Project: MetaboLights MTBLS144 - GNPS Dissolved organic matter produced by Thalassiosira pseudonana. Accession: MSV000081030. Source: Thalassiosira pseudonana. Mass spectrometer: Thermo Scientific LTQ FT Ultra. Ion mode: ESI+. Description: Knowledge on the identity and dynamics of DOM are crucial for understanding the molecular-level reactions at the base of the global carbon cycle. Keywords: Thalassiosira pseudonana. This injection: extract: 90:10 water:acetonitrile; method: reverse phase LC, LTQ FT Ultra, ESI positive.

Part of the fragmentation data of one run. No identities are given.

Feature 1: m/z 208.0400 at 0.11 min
(89.0960,4) (106.9253,1) (126.0166,2) (130.9612,2) (133.1189,4) (145.0609,1) (147.0167,3) (151.0855,3) (160.9469,100) (161.9278,8) (162.9828,12) (165.1841,3) (166.9186,15) (167.9542,4) (175.0753,2) (177.9357,3) (178.8841,6) (180.1009,5)

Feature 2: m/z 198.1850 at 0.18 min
(81.0485,14) (83.0766,20) (84.0908,5) (95.0412,19) (97.0560,23) (97.9754,5) (100.0840,5) (107.1458,11) (121.0635,14) (123.0631,5) (125.0007,4) (127.0475,3) (128.1530,6) (137.1328,7) (138.0640,11) (142.1602,5) (151.1180,7) (153.9769,4) (154.9449,10) (155.9793,65) (156.8842,100) (160.9387,6)

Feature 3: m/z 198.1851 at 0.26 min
(67.0769,6) (71.0137,6) (79.0397,6) (81.0707,14) (83.0399,24) (93.0948,19) (97.1003,19) (107.0947,10) (110.9978,10) (114.1215,7) (121.0312,18) (125.9391,7) (137.9732,6) (139.0918,8) (141.0186,14) (152.1109,6) (154.9506,6) (155.9104,72) (156.8845,100) (161.0794,10) (163.1291,7) (170.0253,8)

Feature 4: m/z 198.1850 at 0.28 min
(80.9774,10) (93.1224,12) (95.0574,10) (97.0321,26) (106.9519,13) (114.1255,7) (121.0732,13) (125.1177,7) (135.1519,7) (138.1181,8) (139.1209,11) (141.0742,13) (142.1624,8) (149.0957,7) (153.9655,6) (155.0676,16) (155.9951,83) (156.9012,100) (157.8004,11) (160.9035,10) (167.9103,5) (169.0266,6)

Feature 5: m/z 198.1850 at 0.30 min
(67.0726,6) (81.0065,12) (83.0755,22) (86.0565,5) (100.0937,4) (110.9879,11) (121.0754,14) (123.0284,5) (128.1376,9) (137.0211,6) (138.0102,7) (139.1496,3) (141.1265,10) (151.1779,3) (152.0912,5) (153.9905,8) (154.9607,19) (156.0375,88) (156.8945,100) (161.0126,4) (163.1332,10) (170.1195,4)

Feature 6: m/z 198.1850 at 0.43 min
(68.9930,13) (83.0401,24) (95.0844,10) (97.1064,18) (100.1393,7) (109.1263,7) (114.0728,11) (121.1316,13) (125.1228,5) (128.1437,6) (135.1510,5) (137.0970,6) (139.1198,7) (141.1309,10) (153.9079,4) (155.0783,6) (155.9125,63) (156.9326,100) (157.9716,10) (161.0994,8) (167.9540,5) (169.9991,5)

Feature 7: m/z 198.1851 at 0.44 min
(81.0902,8) (83.1043,17) (85.0230,3) (86.0740,4) (95.0130,12) (97.0680,17) (109.0658,3) (123.1230,4) (125.1308,3) (137.9042,3) (139.1294,7) (141.1723,7) (141.9346,3) (150.9463,6) (152.0064,3) (155.0906,6) (155.9955,51) (156.9185,100) (160.9949,9) (167.8264,7) (170.0889,6) (176.0544,4)

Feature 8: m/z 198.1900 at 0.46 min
(81.0603,15) (83.0396,21) (86.0663,4) (96.1295,4) (97.1365,14) (100.0311,8) (107.0768,12) (111.0695,14) (123.1167,6) (138.0196,4) (138.9668,4) (141.1071,6) (151.0891,3) (151.9659,8) (153.9674,4) (154.9660,12) (155.9307,67) (156.8515,100) (165.0908,3) (167.9978,3) (169.0303,6) (169.9317,4)

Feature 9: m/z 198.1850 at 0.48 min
(69.0787,15) (81.0630,9) (83.0513,17) (93.0292,7) (95.0436,9) (107.0930,9) (111.0319,9) (114.0983,5) (121.1153,9) (124.8790,4) (138.0773,5) (139.0406,4) (141.1495,13) (142.0757,4) (151.9549,6) (155.0340,18) (155.9935,56) (156.8549,100) (158.0536,6) (161.0432,6) (168.1618,3) (170.1679,8)

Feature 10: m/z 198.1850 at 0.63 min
(81.0774,9) (93.1234,15) (97.1171,16) (100.0422,9) (106.9977,11) (109.0450,4) (111.0067,9) (114.0287,12) (121.0652,13) (140.0691,4) (141.0167,8) (141.9779,7) (151.9318,5) (153.1459,4) (154.1390,6) (155.0385,21) (155.8828,80) (156.9454,100) (158.1604,6) (161.9751,5) (168.1057,10) (170.1214,4)

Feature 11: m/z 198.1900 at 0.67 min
(69.0741,5) (81.1020,12) (83.1125,21) (86.0986,6) (95.0092,9) (97.1045,19) (98.0845,5) (111.1464,6) (114.0829,9) (121.0642,10) (125.0324,5) (137.0595,12) (138.9662,11) (141.0149,12) (151.1792,5) (151.9957,7) (155.1201,19) (155.9551,72) (156.8758,100) (161.1639,7) (163.1268,6) (170.1519,11)

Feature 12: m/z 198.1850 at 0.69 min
(83.0625,30) (86.1136,8) (93.1249,20) (97.1213,25) (98.0569,7) (107.0648,30) (111.1389,18) (121.1637,16) (123.1192,5) (128.1638,10) (137.0541,7) (138.0139,10) (139.0751,13) (140.9650,13) (151.9034,6) (154.1029,6) (155.1291,14) (155.9114,65) (156.9436,100) (160.9777,10) (163.2113,5) (170.0552,7)

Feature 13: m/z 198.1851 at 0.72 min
(69.0301,14) (72.1016,6) (81.1020,11) (83.0580,16) (86.0789,9) (95.0874,16) (97.1086,16) (100.0930,8) (107.0750,11) (121.0618,8) (124.9284,5) (128.0122,6) (135.1623,6) (138.1207,5) (141.0767,16) (151.9371,8) (154.9896,10) (155.9354,70) (156.8717,100) (157.8810,7) (161.0658,6) (163.1427,4)

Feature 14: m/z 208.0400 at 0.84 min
(89.1078,3) (119.1415,1) (123.0094,1) (130.9605,3) (133.1007,5) (145.0579,1) (151.0575,5) (152.1475,1) (160.9669,100) (162.0633,5) (162.9586,6) (164.8520,3) (166.9188,19) (167.9438,3) (175.0104,2) (177.8748,3) (179.1301,4) (181.0301,3)

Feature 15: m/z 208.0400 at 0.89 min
(117.0572,1) (130.9369,1) (133.1556,4) (145.0584,2) (146.9683,3) (151.1911,5) (160.9585,100) (162.0121,13) (163.1021,6) (164.0309,1) (164.9677,5) (165.9201,8) (167.0025,28) (167.9437,3) (172.1262,2) (176.1733,3) (177.9476,1) (179.1934,5) (180.2012,1) (181.1206,2) (184.9212,1)

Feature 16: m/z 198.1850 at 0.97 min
(95.0739,10) (97.0709,35) (100.1225,11) (107.0587,14) (113.9046,6) (121.0387,22) (123.0575,4) (124.1029,4) (135.1104,13) (137.0058,5) (138.0701,6) (139.0268,5) (141.1441,24) (142.0516,5) (151.1414,6) (151.9899,10) (155.0431,28) (155.9767,85) (156.9458,100) (158.1201,4) (163.0183,15) (169.0526,6)

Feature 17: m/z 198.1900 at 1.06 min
(79.0990,5) (81.0896,11) (84.9897,8) (86.1135,4) (95.0672,15) (97.0161,21) (111.1101,10) (121.0253,5) (125.1641,12) (138.0671,7) (141.0863,4) (150.9369,67) (151.9133,100) (153.0190,5) (154.0961,5) (155.0113,33) (155.9538,60) (156.9084,90) (161.1646,7) (169.1044,6) (170.1513,9) (170.9057,4)

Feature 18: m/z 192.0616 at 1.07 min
(136.0109,4) (144.9397,24) (146.9113,2) (149.0527,1) (149.9461,91) (150.9345,100) (154.9221,4) (156.0652,4) (162.9496,2) (164.1584,1)

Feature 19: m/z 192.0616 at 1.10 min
(136.0041,4) (145.0270,14) (147.9606,1) (149.8883,44) (150.9844,100) (154.9383,8) (155.9723,7) (162.9259,1)

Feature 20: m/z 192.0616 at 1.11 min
(136.1163,2) (145.0333,13) (149.9030,35) (150.9858,100) (154.9214,8) (155.9639,8)

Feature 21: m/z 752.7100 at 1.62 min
(535.1717,15) (536.1057,25) (536.9577,23) (537.4752,27) (538.2386,35) (539.1591,19) (539.9990,14) (568.4671,11) (586.9754,19) (587.9012,45) (588.8384,42) (589.5892,51) (590.1776,39) (590.7980,100) (592.2402,36) (593.0751,58) (643.2481,12) (644.6483,20) (645.5215,12) (696.8997,14) (697.8885,21) (698.7175,13)

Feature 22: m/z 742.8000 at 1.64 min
(474.0730,25) (475.4211,42) (523.5547,23) (524.8354,29) (527.5878,45) (528.4464,61) (529.3556,35) (555.6348,24) (556.3749,52) (558.3641,100) (577.6260,25) (579.7421,23) (580.5213,45) (581.3753,33) (583.0145,48) (624.3958,45) (632.3465,22) (633.3261,22) (634.1992,30) (635.0152,38) (685.9772,35) (688.0702,21)

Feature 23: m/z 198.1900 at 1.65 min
(72.0227,2) (80.9372,100) (82.9569,26) (86.0798,1) (93.0812,5) (95.0942,5) (97.0516,8) (107.0467,5) (111.0999,2) (113.9966,3) (121.0494,3) (127.9793,1) (135.1158,2) (139.1499,1) (140.9652,1) (151.1730,2) (152.1629,2) (155.1218,2) (155.9193,4) (156.8679,21) (157.9105,5) (163.0331,1)

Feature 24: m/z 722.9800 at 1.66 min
(345.7781,30) (349.3715,45) (402.1998,31) (449.7465,57) (454.8035,64) (490.5598,29) (500.5995,62) (502.5564,35) (503.3407,30) (504.2932,100) (505.2889,76) (505.7986,50) (506.5602,57) (507.5311,69) (508.5587,45) (509.5340,34) (538.7330,32) (557.0899,33) (562.2004,24) (607.0605,35) (667.3926,40) (668.8640,28)

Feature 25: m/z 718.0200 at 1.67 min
(342.8394,38) (344.6986,23) (444.4440,36) (445.0424,30) (445.7561,51) (446.6593,67) (447.5111,56) (449.1469,29) (449.8362,53) (496.6988,30) (497.2804,24) (498.0666,37) (498.9490,63) (499.8620,80) (500.8300,86) (501.4208,72) (502.0754,54) (502.7341,100) (503.5746,56) (504.5337,50) (505.2091,29) (602.3805,35)

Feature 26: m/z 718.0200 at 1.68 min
(344.6583,22) (392.7809,23) (393.9043,22) (394.4738,21) (395.1877,34) (444.2101,19) (444.9776,46) (446.0456,49) (446.9547,76) (447.8025,34) (449.1124,47) (449.8651,64) (496.5790,22) (497.5605,28) (498.5998,54) (499.7531,79) (500.3074,37) (500.9630,68) (502.0209,54) (502.8275,100) (504.4143,42) (505.1448,35)

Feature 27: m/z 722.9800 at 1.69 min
(349.2885,33) (396.3692,31) (400.2722,27) (449.4986,40) (452.8562,46) (454.1460,40) (455.0323,49) (501.5569,28) (502.4361,31) (503.1338,75) (504.1374,71) (504.7056,24) (505.2914,33) (505.7959,100) (506.5875,75) (507.4830,38) (508.2448,75) (509.5169,27) (559.7224,22) (561.6488,44) (562.6154,42) (686.7545,31)

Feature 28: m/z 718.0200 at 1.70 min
(445.1192,30) (446.0038,47) (446.6938,68) (447.5299,84) (448.5186,45) (449.0635,30) (449.7982,46) (450.4992,36) (451.7805,38) (497.9153,30) (498.6792,46) (499.6074,100) (500.6856,98) (501.4066,66) (501.9806,43) (503.3376,63) (504.0967,50) (504.7606,29) (505.5446,22) (532.4391,23) (658.7147,26) (660.8515,29)

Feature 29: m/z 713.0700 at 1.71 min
(335.3033,15) (440.9477,20) (441.8199,30) (442.7011,82) (444.4335,56) (445.2894,100) (446.3837,30) (447.3361,34) (492.7303,11) (493.4388,20) (494.2472,16) (495.1763,24) (496.1349,48) (497.3603,63) (498.1610,84) (498.7835,20) (499.3335,30) (500.2328,24) (528.5982,11) (658.2051,15) (659.1832,9) (676.1422,11)

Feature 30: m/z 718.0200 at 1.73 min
(342.2534,19) (393.2803,20) (397.2214,23) (444.4082,24) (445.2661,40) (446.0468,22) (446.8816,20) (447.4165,39) (448.3186,62) (449.1195,40) (449.9884,57) (451.6515,30) (494.5068,18) (498.0302,36) (499.1569,49) (499.9660,46) (501.0110,65) (502.1015,100) (502.9656,75) (503.5259,27) (504.1507,48) (504.9812,21)
